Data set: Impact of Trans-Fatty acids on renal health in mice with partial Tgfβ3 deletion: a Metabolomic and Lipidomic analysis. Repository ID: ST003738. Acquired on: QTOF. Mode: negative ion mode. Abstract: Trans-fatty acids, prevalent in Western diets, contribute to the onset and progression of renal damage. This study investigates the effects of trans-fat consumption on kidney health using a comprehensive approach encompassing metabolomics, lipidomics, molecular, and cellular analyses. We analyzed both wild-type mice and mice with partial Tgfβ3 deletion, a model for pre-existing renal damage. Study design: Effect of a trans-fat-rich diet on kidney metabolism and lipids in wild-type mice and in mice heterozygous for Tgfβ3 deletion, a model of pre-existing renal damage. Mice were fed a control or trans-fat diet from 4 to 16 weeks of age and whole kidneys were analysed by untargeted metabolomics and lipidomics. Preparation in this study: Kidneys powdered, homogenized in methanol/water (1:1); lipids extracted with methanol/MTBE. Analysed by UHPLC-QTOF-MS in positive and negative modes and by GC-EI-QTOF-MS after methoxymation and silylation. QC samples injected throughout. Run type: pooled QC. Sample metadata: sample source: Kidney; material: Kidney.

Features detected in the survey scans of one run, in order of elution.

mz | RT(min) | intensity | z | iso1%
292.984 | 11.59 | 1.1e3 | - | -
238.980 | 11.59 | 9.6e2 | - | -
671.030 | 11.61 | 1.0e3 | - | -
534.020 | 11.62 | 2.0e3 | - | -
765.575 | 11.64 | 1.9e3 | 1 | 52
237.020 | 11.64 | 1.6e3 | - | -
746.046 | 11.64 | 1.2e3 | - | -
226.967 | 11.64 | 1.2e3 | - | -
521.992 | 11.67 | 2.7e3 | - | -
879.088 | 11.69 | 1.0e3 | - | -
734.553 | 11.72 | 3.0e3 | 1 | 33
180.917 | 11.76 | 1.7e3 | - | -
763.560 | 11.77 | 2.7e3 | - | -
301.932 | 11.77 | 1.8e3 | - | -
855.502 | 11.79 | 1.3e3 | 1 | 57
377.948 | 11.79 | 1.2e3 | - | -
764.563 | 11.82 | 1.7e3 | - | -
255.942 | 11.82 | 1.4e3 | - | -
130.943 | 11.82 | 1.1e3 | - | -
402.976 | 11.86 | 1.2e3 | - | -
426.891 | 11.87 | 1.0e3 | - | -
368.006 | 11.89 | 1.1e3 | - | -
597.012 | 11.89 | 1.1e3 | - | -
394.891 | 11.91 | 1.4e3 | - | -
771.527 | 11.91 | 9.6e2 | - | -
449.971 | 11.92 | 2.0e3 | 1 | 39
878.087 | 11.92 | 1.3e3 | - | -
745.501 | 11.96 | 1.4e3 | - | -
522.993 | 11.97 | 1.4e3 | - | -
281.967 | 11.97 | 1.2e3 | - | -
371.958 | 11.99 | 1.1e3 | - | -
371.005 | 11.99 | 9.8e2 | - | -
160.842 | 12.01 | 1.3e3 | - | -
381.232 | 12.01 | 1.0e3 | - | -
598.008 | 12.02 | 1.3e3 | - | -
104.929 | 12.02 | 1.0e3 | - | -
102.934 | 12.06 | 2.3e3 | - | -
880.085 | 12.06 | 1.2e3 | - | -
330.953 | 12.07 | 2.3e3 | - | -
523.989 | 12.07 | 1.7e3 | - | -
465.921 | 12.07 | 1.3e3 | - | -
292.985 | 12.07 | 1.2e3 | - | -
256.935 | 12.11 | 1.7e3 | - | -
698.558 | 12.11 | 1.2e3 | - | -
158.979 | 12.12 | 3.3e3 | - | -
329.958 | 12.12 | 1.7e3 | - | -
672.027 | 12.12 | 1.2e3 | - | -
283.008 | 12.12 | 1.1e3 | - | -
859.162 | 12.12 | 1.0e3 | - | -
370.003 | 12.16 | 2.8e3 | - | -
693.471 | 12.16 | 1.3e3 | - | -
225.005 | 12.17 | 1.2e3 | - | -
534.489 | 12.19 | 1.7e3 | 1 | 44
61.989 | 12.19 | 1.0e3 | - | -
393.172 | 12.19 | 9.7e2 | - | -
570.465 | 12.21 | 1.4e3 | - | -
597.485 | 12.22 | 1.2e3 | - | -
117.931 | 12.22 | 1.2e3 | - | -
669.383 | 12.24 | 2.1e3 | 1 | 48
798.528 | 12.24 | 1.3e3 | - | -
326.903 | 12.24 | 1.3e3 | - | -
771.563 | 12.24 | 1.0e3 | - | -
144.959 | 12.24 | 9.6e2 | - | -
867.519 | 12.26 | 2.8e3 | 1 | 59
743.487 | 12.26 | 1.2e3 | - | -
430.046 | 12.26 | 1.1e3 | - | -
248.963 | 12.27 | 1.7e3 | - | -
808.510 | 12.27 | 1.5e3 | - | -
170.871 | 12.29 | 1.3e3 | - | -
823.533 | 12.29 | 1.0e3 | - | -
460.002 | 12.31 | 2.4e3 | - | -
807.505 | 12.32 | 2.9e3 | - | -
853.578 | 12.36 | 1.0e3 | - | -
806.532 | 12.36 | 1.0e3 | - | -
369.012 | 12.36 | 1.0e3 | - | -
843.513 | 12.39 | 2.4e3 | - | -
265.972 | 12.41 | 2.5e3 | - | -
782.532 | 12.41 | 2.4e3 | - | -
310.965 | 12.42 | 2.3e3 | - | -
756.076 | 12.42 | 1.8e3 | - | -
842.493 | 12.42 | 1.5e3 | - | -
1013.496 | 12.42 | 1.1e3 | 1 | 64
433.967 | 12.42 | 1.1e3 | - | -
847.490 | 12.44 | 2.3e3 | - | -
897.493 | 12.44 | 1.5e3 | - | -
1051.450 | 12.44 | 1.1e3 | - | -
891.495 | 12.44 | 9.8e2 | - | -
915.476 | 12.46 | 3.6e3 | 1 | 52
764.554 | 12.46 | 2.0e3 | 1 | 67
982.456 | 12.46 | 1.6e3 | - | -
1028.460 | 12.46 | 1.3e3 | - | -
783.536 | 12.46 | 1.2e3 | - | -
1009.420 | 12.46 | 9.7e2 | 1 | 88
680.058 | 12.47 | 3.7e3 | - | -
945.509 | 12.47 | 2.2e3 | 1 | 95
831.094 | 12.47 | 1.5e3 | - | -
1029.466 | 12.47 | 1.5e3 | - | -
805.525 | 12.47 | 1.3e3 | - | -
844.519 | 12.47 | 1.2e3 | - | -
963.482 | 12.47 | 1.2e3 | - | -
1019.513 | 12.47 | 1.1e3 | - | -
829.500 | 12.47 | 1.1e3 | 1 | 63
910.476 | 12.47 | 1.0e3 | 1 | 67
960.475 | 12.49 | 3.2e3 | 1 | 79
888.119 | 12.49 | 1.9e3 | - | -
848.494 | 12.49 | 1.4e3 | - | -
161.894 | 12.49 | 1.2e3 | - | -
1450.133 | 12.49 | 1.2e3 | 1 | 88
1050.443 | 12.49 | 1.0e3 | - | -
381.232 | 12.49 | 9.6e2 | - | -
951.526 | 12.51 | 2.9e3 | 1 | 46
914.470 | 12.51 | 2.0e3 | - | -
256.953 | 12.51 | 1.3e3 | - | -
814.105 | 12.51 | 1.3e3 | - | -
983.462 | 12.52 | 1.9e3 | - | -
239.905 | 12.52 | 1.2e3 | - | -
598.504 | 12.52 | 1.1e3 | - | -
888.494 | 12.52 | 9.6e2 | - | -
568.495 | 12.54 | 1.7e3 | 1 | 34
861.544 | 12.54 | 1.5e3 | 1 | 61
906.538 | 12.54 | 1.3e3 | - | -
890.490 | 12.54 | 1.2e3 | - | -
681.059 | 12.56 | 2.3e3 | - | -
822.536 | 12.57 | 2.2e3 | - | -
890.116 | 12.57 | 1.1e3 | - | -
795.518 | 12.59 | 3.0e3 | - | -
780.516 | 12.59 | 2.4e3 | 1 | 54
830.094 | 12.61 | 2.7e3 | - | -
738.533 | 12.62 | 1.7e3 | - | -
381.987 | 12.64 | 2.8e3 | - | -
413.003 | 12.64 | 1.7e3 | - | -
796.527 | 12.64 | 1.4e3 | 1 | 44
292.987 | 12.66 | 1.1e3 | - | -
201.896 | 12.66 | 1.1e3 | - | -
221.971 | 12.67 | 1.3e3 | - | -
340.985 | 12.69 | 1.4e3 | - | -
713.495 | 12.71 | 2.6e3 | 1 | 35
607.041 | 12.72 | 2.7e3 | - | -
949.505 | 12.72 | 1.9e3 | 1 | 74
901.505 | 12.76 | 1.2e3 | - | -
842.502 | 12.76 | 9.8e2 | - | -
804.481 | 12.77 | 1.9e3 | - | -
957.445 | 12.86 | 1.3e3 | - | -
925.505 | 12.87 | 3.7e3 | 1 | 54
459.004 | 12.89 | 3.8e3 | - | -
842.521 | 12.92 | 1.6e3 | - | -
144.943 | 12.92 | 9.9e2 | - | -
162.839 | 12.96 | 1.0e3 | - | -
977.019 | 12.96 | 9.8e2 | - | -
841.523 | 12.97 | 2.2e3 | - | -
443.830 | 12.97 | 1.1e3 | - | -
129.867 | 12.99 | 1.4e3 | - | -
451.969 | 12.99 | 1.0e3 | - | -
255.943 | 13.02 | 1.2e3 | - | -
977.516 | 13.04 | 1.1e3 | - | -
255.942 | 13.06 | 1.0e3 | - | -
518.039 | 13.06 | 1.0e3 | - | -
288.910 | 13.07 | 9.7e2 | - | -
720.491 | 13.09 | 2.0e3 | 1 | 41
221.974 | 13.09 | 1.2e3 | - | -
737.533 | 13.11 | 1.6e3 | - | -
818.515 | 13.11 | 1.1e3 | - | -
768.498 | 13.12 | 1.4e3 | - | -
806.541 | 13.12 | 1.3e3 | - | -
694.482 | 13.14 | 2.0e3 | 1 | 46
281.968 | 13.14 | 1.1e3 | - | -
788.525 | 13.17 | 3.0e3 | - | -
180.918 | 13.17 | 1.3e3 | - | -
160.842 | 13.17 | 1.2e3 | - | -
258.916 | 13.17 | 1.1e3 | - | -
198.892 | 13.17 | 1.0e3 | - | -
898.559 | 13.21 | 3.2e3 | - | -
293.987 | 13.21 | 2.7e3 | - | -
892.525 | 13.21 | 1.5e3 | - | -
57.951 | 13.21 | 9.9e2 | - | -
854.495 | 13.22 | 2.2e3 | 1 | 59
608.039 | 13.22 | 1.7e3 | - | -
473.400 | 13.22 | 1.2e3 | - | -
688.492 | 13.24 | 3.6e3 | 1 | 45
158.893 | 13.24 | 1.2e3 | - | -
832.544 | 13.26 | 1.2e3 | - | -
998.522 | 13.26 | 1.0e3 | - | -
899.562 | 13.27 | 1.9e3 | - | -
137.899 | 13.27 | 9.9e2 | - | -
875.149 | 13.29 | 1.4e3 | - | -
869.536 | 13.31 | 2.1e3 | - | -
812.541 | 13.31 | 1.3e3 | - | -
793.505 | 13.32 | 2.1e3 | 1 | 61
682.057 | 13.34 | 1.7e3 | - | -
832.502 | 13.34 | 1.2e3 | - | -
129.936 | 13.34 | 1.1e3 | - | -
219.968 | 13.36 | 2.5e3 | - | -
894.083 | 13.36 | 2.1e3 | - | -
870.539 | 13.37 | 1.0e3 | - | -
893.086 | 13.41 | 1.8e3 | - | -
942.545 | 13.41 | 1.6e3 | - | -
327.959 | 13.41 | 9.8e2 | - | -
896.081 | 13.41 | 9.6e2 | - | -
674.399 | 13.42 | 1.6e3 | - | -
874.147 | 13.42 | 1.5e3 | - | -
952.105 | 13.42 | 1.1e3 | - | -
813.490 | 13.42 | 1.0e3 | - | -
652.474 | 13.44 | 3.2e3 | 1 | 35
749.415 | 13.44 | 1.4e3 | - | -
679.432 | 13.44 | 1.4e3 | - | -
820.547 | 13.44 | 9.7e2 | - | -
650.498 | 13.46 | 3.6e3 | 1 | 49
664.448 | 13.46 | 2.8e3 | 1 | 46
873.158 | 13.46 | 1.5e3 | - | -
895.083 | 13.46 | 1.4e3 | 2 | 104
243.890 | 13.46 | 1.4e3 | - | -
663.367 | 13.46 | 1.3e3 | - | -
202.928 | 13.46 | 1.2e3 | - | -
829.489 | 13.46 | 1.1e3 | - | -
907.532 | 13.47 | 3.0e3 | 1 | 58
661.370 | 13.47 | 2.0e3 | - | -
943.550 | 13.47 | 1.1e3 | - | -
927.518 | 13.47 | 1.0e3 | - | -
954.102 | 13.52 | 1.0e3 | - | -
761.578 | 13.56 | 3.4e3 | - | -
821.535 | 13.56 | 2.7e3 | 1 | 57
1112.730 | 13.56 | 1.1e3 | 1 | 66
176.979 | 13.56 | 1.1e3 | - | -
791.588 | 13.57 | 1.2e3 | - | -
798.556 | 13.57 | 1.0e3 | - | -
951.518 | 13.61 | 2.9e3 | 1 | 57
166.866 | 13.61 | 1.7e3 | - | -
953.105 | 13.61 | 1.0e3 | - | -
740.087 | 13.61 | 1.0e3 | - | -
953.499 | 13.62 | 1.6e3 | - | -
828.489 | 13.64 | 1.2e3 | - | -
754.077 | 13.66 | 3.7e3 | - | -
892.086 | 13.66 | 2.6e3 | - | -
990.529 | 13.66 | 2.6e3 | - | -
912.517 | 13.66 | 1.6e3 | 1 | 56
983.459 | 13.66 | 1.2e3 | - | -
966.471 | 13.67 | 1.2e3 | 1 | 83
898.482 | 13.69 | 3.3e3 | 1 | 53
744.498 | 13.69 | 3.1e3 | - | -
922.482 | 13.69 | 1.9e3 | 1 | 53
1013.031 | 13.69 | 1.1e3 | 2 | 184
960.455 | 13.69 | 9.6e2 | - | -
907.429 | 13.71 | 3.8e3 | - | -
760.548 | 13.71 | 2.3e3 | - | -
990.030 | 13.71 | 2.3e3 | 1 | 63
199.900 | 13.71 | 2.1e3 | - | -
165.939 | 13.71 | 1.9e3 | - | -
832.512 | 13.71 | 1.8e3 | - | -
976.425 | 13.71 | 1.7e3 | 1 | 60
906.110 | 13.71 | 1.4e3 | - | -
1109.472 | 13.71 | 1.2e3 | - | -
893.462 | 13.71 | 1.2e3 | 1 | 61
1132.461 | 13.71 | 1.1e3 | - | -
991.531 | 13.71 | 9.6e2 | - | -
1064.476 | 13.72 | 2.2e3 | 1 | 54
759.502 | 13.72 | 1.3e3 | - | -
889.122 | 13.72 | 1.3e3 | - | -
1048.499 | 13.72 | 1.3e3 | - | -
1037.489 | 13.72 | 1.0e3 | 1 | 83
773.532 | 13.74 | 3.5e3 | - | -
1054.520 | 13.74 | 1.7e3 | 1 | 104
903.538 | 13.74 | 1.4e3 | 1 | 45
975.419 | 13.74 | 1.2e3 | - | -
936.508 | 13.74 | 1.0e3 | - | -
924.485 | 13.74 | 1.0e3 | - | -
840.531 | 13.76 | 2.8e3 | 1 | 63
804.478 | 13.76 | 2.4e3 | 1 | 49
202.929 | 13.76 | 1.2e3 | - | -
921.557 | 13.76 | 1.0e3 | - | -
758.497 | 13.77 | 3.0e3 | - | -
696.496 | 13.77 | 1.1e3 | - | -
859.432 | 13.77 | 1.0e3 | - | -
980.512 | 13.79 | 3.3e3 | 1 | 51
902.539 | 13.79 | 2.4e3 | - | -
1000.497 | 13.79 | 1.5e3 | - | -
1110.470 | 13.79 | 1.0e3 | - | -
225.006 | 13.81 | 1.7e3 | - | -
850.485 | 13.81 | 1.1e3 | - | -
123.005 | 13.82 | 1.2e3 | - | -
808.504 | 13.84 | 3.6e3 | - | -
793.542 | 13.84 | 1.3e3 | - | -
997.421 | 13.84 | 9.8e2 | - | -
951.420 | 13.86 | 1.7e3 | - | -
860.438 | 13.86 | 1.2e3 | - | -
838.433 | 13.86 | 1.1e3 | - | -
811.559 | 13.86 | 9.9e2 | - | -
952.424 | 13.87 | 2.5e3 | - | -
868.465 | 13.87 | 2.2e3 | - | -
110.984 | 13.87 | 1.9e3 | - | -
1016.478 | 13.87 | 1.3e3 | - | -
872.481 | 13.89 | 1.4e3 | 1 | 55
852.487 | 13.89 | 1.1e3 | - | -
936.456 | 13.89 | 1.0e3 | 1 | 73
901.479 | 13.89 | 9.8e2 | - | -
720.496 | 13.91 | 2.6e3 | - | -
869.458 | 13.91 | 2.1e3 | 1 | 48
303.233 | 13.91 | 1.7e3 | - | -
836.480 | 13.91 | 1.3e3 | 1 | 54
925.444 | 13.91 | 1.2e3 | - | -
1020.410 | 13.91 | 1.0e3 | - | -
736.549 | 13.92 | 2.1e3 | - | -
942.469 | 13.92 | 1.3e3 | 1 | 74
927.425 | 13.92 | 1.1e3 | - | -
816.532 | 13.94 | 2.4e3 | 1 | 51
937.609 | 13.94 | 2.0e3 | - | -
832.555 | 13.94 | 1.1e3 | - | -
820.546 | 13.94 | 1.0e3 | - | -
886.513 | 13.96 | 1.6e3 | - | -
854.525 | 13.96 | 1.6e3 | 1 | 61
1040.478 | 13.96 | 1.5e3 | 1 | 69
1023.044 | 13.96 | 1.1e3 | 2 | 99
743.539 | 13.97 | 2.7e3 | 1 | 30
948.490 | 13.97 | 2.6e3 | - | -
878.528 | 13.97 | 1.9e3 | - | -
950.490 | 13.97 | 1.7e3 | - | -
1000.042 | 13.97 | 1.4e3 | - | -
837.552 | 13.97 | 1.2e3 | - | -
255.233 | 13.97 | 1.1e3 | - | -
989.513 | 13.97 | 1.1e3 | - | -
938.533 | 13.99 | 3.1e3 | - | -
1000.520 | 13.99 | 2.0e3 | - | -
1024.504 | 13.99 | 1.2e3 | 1 | 76
96.939 | 13.99 | 1.0e3 | - | -
938.610 | 13.99 | 1.0e3 | - | -
68.996 | 13.99 | 9.9e2 | - | -
979.508 | 14.01 | 3.2e3 | - | -
1031.530 | 14.01 | 1.3e3 | - | -
794.529 | 14.01 | 1.2e3 | - | -
949.492 | 14.02 | 1.7e3 | - | -
819.541 | 14.02 | 1.6e3 | - | -
965.528 | 14.02 | 1.3e3 | - | -
911.525 | 14.02 | 1.2e3 | - | -
972.490 | 14.04 | 3.3e3 | 1 | 67
939.536 | 14.04 | 1.9e3 | 1 | 66
737.552 | 14.04 | 1.1e3 | - | -
1018.482 | 14.04 | 1.0e3 | - | -
105.014 | 14.06 | 2.8e3 | - | -
932.511 | 14.06 | 1.5e3 | - | -
1030.519 | 14.06 | 1.5e3 | - | -
912.513 | 14.06 | 1.2e3 | - | -
1085.472 | 14.06 | 1.1e3 | - | -
584.526 | 14.07 | 2.8e3 | 1 | 41
129.937 | 14.07 | 1.0e3 | - | -
683.443 | 14.07 | 1.0e3 | - | -
1017.483 | 14.11 | 1.3e3 | - | -
201.897 | 14.11 | 1.0e3 | - | -
818.537 | 14.12 | 1.3e3 | - | -
915.447 | 14.12 | 1.1e3 | - | -
413.003 | 14.12 | 1.0e3 | - | -
281.008 | 14.14 | 2.6e3 | - | -
608.526 | 14.14 | 2.1e3 | - | -
217.861 | 14.14 | 1.3e3 | - | -
243.890 | 14.14 | 1.3e3 | - | -
818.068 | 14.14 | 1.2e3 | - | -
122.931 | 14.14 | 1.1e3 | - | -
1042.480 | 14.14 | 1.0e3 | - | -
812.567 | 14.14 | 1.0e3 | - | -
1004.510 | 14.16 | 2.2e3 | - | -
1036.551 | 14.16 | 1.4e3 | - | -
916.445 | 14.16 | 1.4e3 | - | -
255.010 | 14.16 | 1.1e3 | - | -
838.500 | 14.17 | 3.1e3 | 1 | 51
962.136 | 14.17 | 1.8e3 | 1 | 79
102.933 | 14.17 | 1.6e3 | - | -
900.575 | 14.17 | 1.4e3 | 1 | 57
1061.473 | 14.17 | 9.9e2 | - | -
858.562 | 14.19 | 3.3e3 | 1 | 64
163.924 | 14.19 | 2.3e3 | - | -
1013.049 | 14.19 | 2.1e3 | 2 | 99
921.611 | 14.19 | 1.2e3 | - | -
108.989 | 14.19 | 1.1e3 | - | -
239.904 | 14.19 | 1.1e3 | - | -
609.529 | 14.19 | 1.0e3 | - | -
1014.535 | 14.19 | 9.7e2 | - | -
823.567 | 14.21 | 2.7e3 | - | -
1007.529 | 14.21 | 1.3e3 | - | -
948.153 | 14.21 | 1.3e3 | 1 | 74
1006.520 | 14.21 | 1.3e3 | - | -
329.030 | 14.21 | 1.1e3 | - | -
534.019 | 14.21 | 1.1e3 | - | -
740.085 | 14.21 | 1.0e3 | - | -
137.899 | 14.21 | 1.0e3 | - | -
905.111 | 14.22 | 2.3e3 | - | -
164.895 | 14.22 | 1.1e3 | - | -
933.447 | 14.24 | 2.7e3 | - | -
786.563 | 14.24 | 2.5e3 | 1 | 51
221.025 | 14.27 | 2.2e3 | - | -
918.473 | 14.27 | 1.2e3 | - | -
798.561 | 14.27 | 1.2e3 | - | -
919.472 | 14.27 | 1.1e3 | 1 | 67
1001.433 | 14.27 | 1.0e3 | - | -
934.452 | 14.29 | 3.6e3 | 1 | 53
166.866 | 14.29 | 1.1e3 | - | -
128.932 | 14.29 | 1.0e3 | - | -
253.919 | 14.31 | 2.9e3 | - | -
672.497 | 14.31 | 2.1e3 | - | -
944.562 | 14.31 | 1.7e3 | 1 | 66
1002.441 | 14.31 | 1.6e3 | - | -
734.500 | 14.32 | 1.3e3 | - | -
150.009 | 14.32 | 1.1e3 | - | -
